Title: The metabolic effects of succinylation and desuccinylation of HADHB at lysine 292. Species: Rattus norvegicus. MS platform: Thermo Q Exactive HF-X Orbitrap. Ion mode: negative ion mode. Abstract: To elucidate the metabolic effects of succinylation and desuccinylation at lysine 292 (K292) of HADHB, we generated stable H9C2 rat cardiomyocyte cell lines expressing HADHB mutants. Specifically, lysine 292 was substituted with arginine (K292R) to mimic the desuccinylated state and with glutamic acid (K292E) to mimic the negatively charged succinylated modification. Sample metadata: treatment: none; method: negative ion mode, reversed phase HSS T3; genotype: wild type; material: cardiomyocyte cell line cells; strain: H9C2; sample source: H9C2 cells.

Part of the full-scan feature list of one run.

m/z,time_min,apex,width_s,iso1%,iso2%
89.0234,8.08,5.5e6,5,-,-
133.0507,8.08,5.3e6,8,-,-
118.0400,8.08,4.7e6,8,-,-
92.0242,8.08,4.5e6,4,-,-
112.0505,8.08,4.1e6,4,-,-
92.0104,8.08,3.8e6,6,-,-
283.2666,8.08,3.2e6,5,22,-
108.0193,8.08,2.8e6,3,-,-
117.0189,8.08,2.8e6,4,-,-
91.0292,8.08,2.7e6,8,-,-
135.0298,8.08,2.4e6,3,-,-
87.0077,8.08,2.3e6,8,-,-
114.0551,8.08,2.2e6,5,-,-
134.0464,8.08,2.0e6,3,-,-
122.0351,8.08,1.9e6,4,-,-
101.0231,8.08,1.9e6,3,-,-
179.0559,8.08,1.9e6,4,-,-
94.0035,8.08,1.7e6,5,-,-
121.0283,8.08,1.6e6,7,-,-
93.0083,8.08,1.6e6,3,-,-
118.0499,8.08,1.6e6,4,-,-
171.1381,8.08,1.5e6,4,-,-
146.0541,8.08,1.4e6,6,-,-
639.5562,8.08,1.4e6,5,-,-
143.0349,8.08,1.4e6,10,-,-
89.0135,8.08,1.3e6,6,-,-
115.0390,8.08,1.3e6,3,-,-
171.1015,8.08,1.2e6,4,-,-
104.0244,8.08,1.2e6,8,-,-
129.0545,8.08,1.2e6,3,-,-
111.0187,8.08,1.1e6,3,-,-
138.0186,8.08,1.1e6,3,-,-
120.0191,8.08,9.2e5,5,-,-
161.0452,8.08,8.9e5,9,-,-
229.2136,8.08,8.7e5,5,-,-
146.0351,8.08,8.6e5,5,-,-
383.3170,8.08,8.3e5,4,-,-
157.1223,8.08,7.8e5,7,-,-
99.0189,8.08,7.8e5,5,-,-
146.0464,8.08,7.5e5,6,-,-
105.0183,8.08,7.3e5,12,-,-
132.0187,8.08,7.3e5,5,-,-
134.0589,8.08,7.2e5,5,-,-
96.0080,8.08,7.1e5,5,-,-
255.2735,8.08,6.5e5,9,-,-
170.0465,8.08,6.4e5,8,-,-
129.0184,8.08,6.4e5,9,-,-
95.0239,8.08,6.3e5,8,-,-
123.0553,8.08,6.1e5,6,-,-
187.0729,8.08,5.6e5,7,-,-
313.2375,8.08,5.5e5,3,-,-
142.0402,8.08,5.5e5,8,-,-
255.1826,8.08,5.5e5,3,-,-
233.1546,8.08,5.3e5,4,-,-
130.0399,8.10,6.2e6,6,-,-
613.5434,8.10,5.2e6,5,43,-
132.0554,8.10,3.2e6,7,-,-
121.0507,8.10,3.0e6,14,-,-
293.2476,8.10,1.6e6,5,-,-
406.2642,8.10,1.3e6,13,-,-
353.2685,8.10,6.8e5,5,-,-
187.0615,8.10,6.7e5,16,-,-
96.9589,8.10,5.3e5,8,-,-
436.2014,8.10,5.0e5,7,-,-
185.0823,8.11,8.5e5,8,-,-
363.3257,8.11,8.3e5,7,-,-
320.2706,8.11,6.7e5,9,-,-
156.0555,8.11,5.3e5,9,-,-
115.0025,8.12,4.6e5,7,-,-
544.4492,8.13,5.2e5,9,-,-
649.3834,8.13,5.0e5,5,-,-
420.2237,8.15,9.6e5,12,-,-
768.5520,8.16,7.0e5,19,-,-
797.5269,8.17,1.3e6,34,-,-
760.5290,8.17,1.0e6,14,-,-
823.5449,8.17,5.0e5,10,-,-
795.5214,8.19,2.1e6,8,-,-
885.5508,8.19,6.0e5,13,50,-
762.5028,8.19,5.9e5,8,-,-
771.5216,8.20,2.9e6,28,-,-
255.2078,8.20,1.4e6,5,-,-
865.4991,8.20,1.3e6,9,41,-
817.5020,8.20,9.4e5,11,-,-
378.2247,8.20,8.7e5,8,-,-
794.4988,8.20,7.9e5,15,-,-
788.5227,8.20,6.9e5,16,-,-
685.5003,8.20,6.8e5,5,-,-
738.5027,8.20,6.2e5,11,-,-
365.2811,8.20,5.5e5,11,-,-
90.0085,8.21,4.4e6,3,-,-
883.5317,8.21,8.7e5,10,59,-
600.5087,8.21,7.6e5,17,40,-
239.0768,8.21,7.3e5,3,-,-
534.3490,8.21,5.3e5,6,-,-
157.0511,8.22,6.1e6,11,-,-
172.0617,8.22,6.1e6,4,-,-
83.0241,8.22,5.6e6,6,-,-
213.0886,8.22,3.6e6,4,-,-
116.0241,8.22,2.8e6,3,-,-
158.0465,8.22,2.3e6,4,-,-
